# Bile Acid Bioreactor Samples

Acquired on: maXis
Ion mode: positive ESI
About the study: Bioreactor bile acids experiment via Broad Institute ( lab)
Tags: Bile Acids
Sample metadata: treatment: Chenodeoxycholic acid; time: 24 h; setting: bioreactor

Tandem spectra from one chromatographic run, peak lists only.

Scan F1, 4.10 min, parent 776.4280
230.119: 10, 245.114: 100, 246.122: 5
263.137: 4, 355.158: 4, 430.230: 4
496.309: 6, 528.904: 4, 583.320: 16
584.319: 5, 598.349: 4, 626.335: 6
627.347: 7, 682.406: 6, 707.451: 5
725.421: 31, 726.432: 11, 727.424: 4

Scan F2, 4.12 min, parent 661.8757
148.058: 3, 245.113: 100, 246.118: 13
298.171: 4, 355.162: 3, 356.150: 4
397.244: 5, 455.264: 4, 496.310: 12
497.321: 4, 583.323: 10, 584.322: 4

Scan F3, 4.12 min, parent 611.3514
114.089: 3, 169.133: 3, 195.119: 4
197.123: 4, 201.125: 10, 215.138: 4
227.100: 6, 244.122: 4, 245.113: 100
246.114: 12, 296.199: 8, 342.181: 5
395.265: 8, 441.253: 4, 455.264: 7
555.341: 3, 583.323: 7, 584.316: 4

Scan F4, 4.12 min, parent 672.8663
170.135: 4, 199.104: 7, 199.144: 7
229.157: 9, 245.113: 100, 246.116: 17
298.175: 7, 344.184: 4, 373.169: 6
397.250: 8, 455.264: 5, 473.275: 56
474.283: 8, 475.278: 6, 496.309: 13
497.331: 5, 583.322: 11, 672.859: 7

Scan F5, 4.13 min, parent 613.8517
130.053: 4, 171.145: 8, 197.128: 9
201.127: 7, 215.140: 4, 227.106: 8
230.117: 7, 242.154: 6, 245.113: 100
246.115: 13, 296.202: 9, 342.187: 11
345.192: 5, 356.152: 5, 373.176: 9
395.272: 9, 583.323: 14, 584.324: 9

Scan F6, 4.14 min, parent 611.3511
86.097: 8, 201.126: 9, 212.107: 7
213.112: 8, 227.103: 12, 229.156: 14
230.116: 10, 244.135: 7, 245.112: 100
246.117: 19, 296.194: 16, 342.181: 6
383.234: 6, 395.268: 7, 396.275: 6
456.263: 6, 583.325: 10, 584.316: 7

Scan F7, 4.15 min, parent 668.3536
86.096: 9, 195.061: 9, 229.157: 10
244.146: 7, 245.119: 27, 245.151: 8
301.179: 8, 341.181: 18, 342.190: 13
356.147: 8, 383.230: 7, 473.275: 100
474.276: 19, 540.319: 7, 565.860: 7
566.765: 9, 583.330: 7, 622.026: 21

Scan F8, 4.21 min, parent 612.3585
171.148: 31, 199.109: 18, 199.144: 80
200.148: 20, 227.101: 52, 229.118: 12
245.115: 37, 247.129: 9, 259.158: 15
296.195: 17, 298.213: 29, 326.169: 14
342.180: 14, 344.181: 100, 345.188: 14
455.265: 12, 583.321: 30, 584.328: 15

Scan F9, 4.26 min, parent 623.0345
289.944: 7, 291.937: 5, 331.953: 11
333.951: 5, 351.962: 8, 353.957: 5
393.970: 22, 413.980: 12, 415.971: 12
455.988: 19, 457.980: 6, 475.994: 26
477.990: 45, 540.006: 98, 541.009: 12
558.016: 36, 559.019: 6, 623.032: 100

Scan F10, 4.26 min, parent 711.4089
199.106: 6, 227.102: 26, 247.130: 4
326.170: 4, 344.181: 100, 345.183: 17
397.237: 5, 455.257: 3, 496.313: 23
497.318: 4, 583.324: 11, 584.331: 3

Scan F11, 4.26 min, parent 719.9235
101.071: 3, 199.105: 4, 227.103: 20
242.150: 4, 244.134: 3, 245.111: 7
298.177: 6, 326.175: 7, 326.207: 4
342.179: 5, 344.181: 100, 345.187: 16
397.243: 12, 398.245: 5, 496.311: 25
497.327: 6, 583.333: 6

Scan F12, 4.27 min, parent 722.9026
171.113: 5, 199.103: 3, 227.102: 20
242.150: 3, 245.132: 8, 298.174: 19
299.133: 4, 344.182: 100, 345.180: 26
346.187: 7, 397.246: 12, 455.215: 3
468.316: 5, 496.310: 22, 497.316: 9
583.323: 9, 584.317: 5

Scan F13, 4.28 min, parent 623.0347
289.944: 4, 290.925: 5, 329.956: 4
331.954: 12, 351.961: 10, 353.954: 4
393.972: 18, 413.977: 14, 415.974: 15
455.986: 17, 457.980: 5, 475.994: 15
477.990: 42, 478.992: 5, 540.005: 99
541.007: 13, 558.015: 28, 623.030: 100

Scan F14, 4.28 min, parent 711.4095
86.099: 3, 199.108: 6, 227.102: 23
242.151: 5, 245.115: 4, 326.168: 3
344.180: 100, 345.185: 18, 346.189: 5
397.249: 10, 398.246: 4, 496.316: 17
497.317: 4, 583.329: 12, 584.346: 5

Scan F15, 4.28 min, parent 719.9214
86.098: 7, 153.102: 7, 227.107: 13
245.112: 34, 247.127: 12, 298.175: 10
326.164: 7, 344.180: 100, 345.183: 18
397.240: 10, 409.209: 8, 496.310: 22
497.315: 13, 508.278: 8, 509.284: 7
583.321: 25, 584.334: 12, 607.346: 6

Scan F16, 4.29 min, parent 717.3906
171.111: 6, 227.100: 7, 229.153: 6
244.127: 8, 245.113: 100, 246.118: 8
247.136: 7, 344.181: 50, 345.184: 7
397.241: 7, 409.208: 17, 455.263: 6
496.310: 10, 497.316: 7, 508.272: 29
583.325: 28, 607.344: 15, 682.411: 6

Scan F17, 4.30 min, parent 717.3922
244.122: 7, 245.112: 100, 246.115: 16
310.136: 6, 342.180: 6, 344.182: 7
373.171: 6, 381.211: 13, 409.207: 23
410.209: 8, 455.266: 7, 480.271: 9
508.277: 41, 509.278: 12, 583.318: 31
584.330: 14, 607.346: 25, 682.381: 8

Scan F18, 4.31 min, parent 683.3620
175.001: 6, 188.067: 6, 217.142: 9
226.121: 9, 229.157: 10, 230.113: 100
233.146: 6, 244.125: 10, 263.137: 11
289.159: 7, 327.189: 11, 329.190: 6
350.102: 6, 355.190: 8, 356.185: 7
377.241: 6, 439.787: 8, 454.280: 6

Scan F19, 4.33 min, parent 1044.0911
230.111: 11, 245.113: 100, 246.117: 16
308.192: 7, 344.179: 6, 373.167: 12
374.169: 7, 486.254: 11, 583.323: 6
683.396: 10, 827.429: 36, 828.427: 19
866.487: 8, 927.493: 7, 928.500: 6
940.624: 7, 988.644: 6, 1044.094: 8

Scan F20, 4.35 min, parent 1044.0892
245.114: 100, 246.116: 10, 356.143: 3
373.169: 14, 535.321: 4, 583.323: 7
584.331: 3, 827.427: 34, 828.439: 12
829.436: 4, 926.497: 4

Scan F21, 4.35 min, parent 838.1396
155.073: 6, 245.111: 100, 246.114: 24
262.100: 7, 313.210: 7, 370.093: 6
401.277: 6, 583.327: 17, 584.328: 6
635.346: 8, 638.366: 6, 644.003: 16
647.789: 6, 653.369: 20, 654.364: 12
827.422: 11

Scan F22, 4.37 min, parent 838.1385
230.121: 4, 245.112: 100, 246.115: 16
344.183: 4, 355.160: 4, 360.205: 6
373.170: 5, 453.253: 5, 541.283: 4
583.317: 18, 584.326: 7, 585.345: 4
635.353: 5, 638.349: 5, 644.002: 6
653.364: 7, 827.420: 7, 828.435: 5

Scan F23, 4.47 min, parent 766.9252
227.104: 11, 344.181: 100, 345.190: 19
376.183: 8, 381.219: 15, 382.213: 7
409.208: 37, 455.259: 10, 480.280: 19
508.275: 78, 509.284: 22, 555.327: 5
583.322: 48, 584.329: 16, 585.331: 11
607.348: 67, 608.347: 17, 682.377: 5

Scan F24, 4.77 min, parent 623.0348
289.945: 5, 331.954: 9, 351.959: 7
353.954: 5, 393.970: 13, 413.978: 10
415.972: 13, 416.961: 5, 455.986: 16
457.981: 5, 475.992: 19, 477.989: 34
478.993: 5, 540.006: 94, 541.008: 12
558.016: 27, 559.020: 4, 623.032: 100

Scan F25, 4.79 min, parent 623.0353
289.941: 6, 331.953: 11, 351.961: 8
373.964: 5, 393.972: 20, 395.965: 6
413.974: 12, 415.972: 13, 455.985: 18
457.987: 5, 475.995: 22, 477.991: 42
478.986: 6, 540.007: 89, 541.010: 9
558.017: 30, 559.013: 5, 623.032: 100

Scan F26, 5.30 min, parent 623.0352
289.939: 4, 329.959: 4, 331.954: 10
351.959: 7, 353.954: 4, 393.969: 22
413.975: 11, 415.969: 14, 455.985: 21
457.979: 6, 475.991: 16, 477.987: 37
494.005: 4, 540.004: 100, 541.005: 10
558.014: 27, 559.016: 5, 623.030: 90

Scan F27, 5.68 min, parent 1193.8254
127.072: 5, 155.072: 6, 191.094: 7
205.105: 5, 207.115: 5, 391.286: 8
413.267: 100, 414.277: 36, 415.280: 5
431.266: 5, 608.401: 5, 803.548: 20
804.545: 17, 931.836: 5

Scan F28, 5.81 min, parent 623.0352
289.944: 6, 291.942: 5, 329.956: 4
331.952: 11, 351.959: 7, 353.953: 5
393.971: 22, 413.978: 17, 415.972: 13
455.989: 20, 457.982: 7, 475.993: 20
477.989: 38, 478.982: 6, 540.006: 97
541.010: 14, 558.016: 28, 623.032: 100

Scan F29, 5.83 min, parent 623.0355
269.939: 5, 291.942: 5, 331.955: 14
351.962: 8, 353.956: 7, 393.972: 20
413.975: 11, 415.974: 16, 455.988: 17
457.984: 7, 475.994: 25, 477.988: 39
478.987: 5, 540.007: 94, 541.008: 11
558.017: 28, 559.020: 6, 623.032: 100

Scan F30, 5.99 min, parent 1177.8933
357.279: 100, 358.283: 27, 359.283: 4
375.289: 42, 376.295: 9, 393.298: 5
749.574: 4, 785.588: 12, 786.604: 6

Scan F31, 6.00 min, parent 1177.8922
357.278: 100, 358.283: 24, 359.285: 3
375.289: 37, 376.290: 13, 393.297: 7
785.591: 16, 786.599: 6

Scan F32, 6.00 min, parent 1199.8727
357.274: 4, 415.281: 100, 416.283: 21
433.294: 22, 434.292: 9, 807.572: 21
808.572: 14

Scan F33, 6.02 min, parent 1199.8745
109.027: 9, 155.075: 6, 331.133: 6
367.170: 5, 415.284: 100, 416.290: 21
417.295: 5, 433.292: 42, 435.313: 6
807.572: 18, 808.568: 9, 956.990: 6
972.499: 5

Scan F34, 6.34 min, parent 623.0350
269.937: 6, 289.946: 7, 331.953: 14
351.961: 8, 353.955: 6, 393.972: 17
413.975: 11, 415.974: 13, 455.988: 11
457.980: 5, 475.994: 22, 477.989: 38
478.984: 6, 540.005: 87, 541.009: 13
558.016: 33, 559.020: 5, 623.032: 100

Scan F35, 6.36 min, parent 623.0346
269.936: 5, 289.942: 6, 329.959: 5
331.954: 15, 351.957: 8, 393.971: 26
413.978: 16, 415.973: 17, 455.990: 16
457.987: 5, 475.993: 23, 477.989: 45
478.993: 7, 540.006: 100, 541.009: 13
558.018: 34, 559.016: 6, 623.031: 100

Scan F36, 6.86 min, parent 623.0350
287.947: 6, 331.954: 7, 351.963: 5
353.958: 5, 373.969: 5, 393.969: 13
395.966: 4, 413.977: 12, 415.970: 11
455.988: 21, 457.984: 6, 475.993: 22
477.989: 37, 478.986: 5, 540.006: 100
541.007: 11, 558.017: 27, 623.032: 89

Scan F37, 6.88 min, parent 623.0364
125.994: 5, 289.946: 6, 290.930: 6
331.957: 8, 333.953: 7, 351.958: 7
393.971: 15, 395.962: 4, 413.976: 13
415.969: 14, 455.985: 15, 457.982: 8
475.993: 15, 477.989: 40, 540.007: 100
541.007: 10, 558.017: 33, 623.031: 89

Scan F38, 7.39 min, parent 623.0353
289.942: 7, 291.940: 4, 331.953: 10
351.963: 8, 353.959: 5, 393.973: 18
395.973: 4, 413.977: 13, 415.975: 15
455.988: 21, 475.993: 23, 477.992: 39
478.992: 6, 540.006: 100, 541.007: 11
558.015: 34, 559.024: 4, 623.034: 92

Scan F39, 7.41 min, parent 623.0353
287.951: 5, 289.943: 7, 291.938: 5
331.957: 13, 351.960: 8, 353.954: 7
393.970: 24, 395.970: 5, 413.978: 15
415.974: 16, 455.988: 23, 475.995: 18
477.989: 40, 478.991: 5, 540.006: 98
541.011: 8, 558.016: 37, 623.033: 100

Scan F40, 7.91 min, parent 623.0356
269.938: 6, 290.926: 5, 331.955: 10
351.957: 7, 393.970: 20, 395.962: 5
413.975: 12, 415.974: 15, 455.985: 17
457.985: 5, 475.991: 19, 477.989: 40
478.989: 5, 540.005: 100, 541.008: 17
558.017: 28, 559.022: 5, 623.031: 95

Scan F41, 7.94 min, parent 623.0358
269.936: 5, 289.944: 5, 331.952: 10
351.959: 6, 391.974: 5, 393.973: 19
395.968: 6, 413.975: 14, 415.973: 15
455.990: 16, 457.980: 7, 475.993: 22
477.990: 41, 540.006: 100, 541.010: 11
558.017: 39, 559.016: 5, 623.031: 89

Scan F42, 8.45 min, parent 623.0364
274.938: 4, 289.944: 7, 290.930: 4
331.953: 8, 333.950: 4, 351.958: 9
353.957: 5, 393.970: 18, 413.977: 14
415.973: 14, 455.990: 18, 475.992: 16
477.989: 38, 540.007: 100, 541.006: 16
558.017: 36, 559.019: 5, 623.032: 87

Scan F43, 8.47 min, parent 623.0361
289.943: 5, 331.954: 9, 351.965: 6
353.952: 6, 373.961: 5, 393.971: 19
395.964: 5, 413.977: 14, 415.972: 14
455.990: 17, 457.981: 7, 475.993: 18
477.989: 48, 478.988: 7, 540.006: 100
541.011: 14, 558.018: 27, 623.033: 85

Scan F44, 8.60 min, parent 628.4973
184.888: 12, 283.262: 100, 284.268: 28
459.112: 14, 577.976: 11

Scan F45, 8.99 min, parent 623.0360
289.944: 5, 290.930: 4, 291.934: 4
311.951: 4, 331.956: 13, 351.962: 10
393.971: 20, 413.982: 9, 415.970: 11
455.988: 15, 457.986: 7, 475.993: 18
477.002: 5, 477.988: 34, 540.005: 100
541.008: 10, 558.015: 30, 623.031: 85

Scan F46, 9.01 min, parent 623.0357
289.944: 4, 291.936: 5, 331.954: 13
351.959: 9, 393.969: 13, 395.959: 4
413.976: 17, 415.969: 16, 455.986: 24
457.980: 6, 475.993: 15, 476.993: 5
477.989: 38, 478.989: 8, 540.007: 91
541.015: 11, 558.015: 19, 623.031: 100

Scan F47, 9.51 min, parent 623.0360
269.940: 4, 329.954: 5, 331.953: 9
351.957: 8, 353.957: 5, 393.972: 18
413.978: 10, 415.971: 18, 455.989: 17
457.979: 5, 475.994: 22, 477.988: 41
478.991: 8, 540.007: 93, 541.009: 13
558.016: 38, 602.019: 4, 623.031: 100

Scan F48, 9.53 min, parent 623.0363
125.990: 6, 289.944: 4, 331.954: 11
351.959: 8, 353.951: 4, 373.961: 4
393.969: 19, 413.978: 12, 415.973: 17
455.986: 14, 457.985: 5, 475.992: 19
477.988: 39, 540.006: 96, 541.011: 8
558.018: 33, 559.016: 4, 623.032: 100

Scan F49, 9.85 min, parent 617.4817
229.132: 17, 284.799: 20, 359.193: 19
393.982: 34, 413.965: 16, 415.988: 26
475.937: 16, 477.988: 96, 540.005: 100
558.022: 87, 559.527: 43, 560.513: 27

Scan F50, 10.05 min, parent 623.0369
287.948: 5, 289.942: 7, 290.929: 6
291.941: 5, 331.954: 13, 351.961: 6
353.956: 5, 393.970: 29, 413.977: 11
415.976: 13, 455.987: 20, 457.985: 5
475.995: 23, 477.990: 44, 540.006: 99
541.012: 11, 558.018: 34, 623.033: 100

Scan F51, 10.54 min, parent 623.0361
125.991: 4, 289.945: 4, 331.954: 9
351.960: 7, 353.956: 6, 393.971: 19
413.976: 12, 415.972: 14, 455.988: 16
457.984: 6, 475.992: 22, 477.990: 36
478.985: 5, 540.006: 85, 541.007: 12
558.019: 32, 559.018: 4, 623.032: 100

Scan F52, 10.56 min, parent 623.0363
269.938: 5, 289.942: 6, 291.937: 4
331.954: 8, 351.960: 11, 353.953: 6
393.970: 20, 413.975: 15, 415.973: 14
455.988: 20, 457.983: 8, 475.992: 24
477.989: 43, 478.984: 5, 540.006: 100
541.009: 15, 558.017: 33, 623.031: 95

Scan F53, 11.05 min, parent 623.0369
269.940: 4, 289.945: 6, 331.955: 9
351.962: 6, 352.942: 6, 373.959: 4
393.971: 20, 413.978: 8, 415.973: 17
455.984: 17, 457.984: 6, 475.995: 19
477.990: 33, 478.991: 5, 540.006: 100
541.007: 7, 558.017: 30, 623.033: 88

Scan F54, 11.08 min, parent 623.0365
274.935: 4, 287.947: 5, 289.946: 7
331.953: 12, 351.962: 7, 373.966: 5
393.971: 22, 395.966: 5, 413.978: 16
415.974: 14, 455.987: 16, 457.983: 10
475.995: 20, 477.988: 38, 540.005: 100
541.009: 13, 558.014: 30, 623.032: 100

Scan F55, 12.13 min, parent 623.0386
135.003: 28, 209.129: 26, 287.957: 31
353.951: 28, 413.977: 30, 455.985: 29
477.993: 42, 478.991: 28, 540.006: 100
558.031: 28

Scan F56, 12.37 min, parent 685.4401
226.948: 5, 239.014: 4, 258.957: 4
625.028: 4, 685.434: 100

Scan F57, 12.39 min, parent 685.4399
172.976: 2, 176.069: 4, 226.954: 4
683.129: 2, 685.434: 100

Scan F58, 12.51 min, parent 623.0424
162.047: 42, 175.042: 49, 216.920: 58
267.927: 44, 316.943: 42, 415.974: 69
418.987: 47, 477.996: 70, 540.011: 100

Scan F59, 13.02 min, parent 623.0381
158.970: 19, 216.926: 27, 226.948: 31
274.940: 21, 322.084: 17, 351.961: 18
540.016: 53, 623.030: 100

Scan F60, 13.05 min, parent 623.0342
158.965: 18, 162.042: 14, 176.057: 12
177.070: 13, 216.925: 13, 226.948: 22
248.981: 14, 310.016: 14, 331.943: 12
377.293: 11, 540.003: 44, 558.022: 31
559.034: 11, 623.027: 100
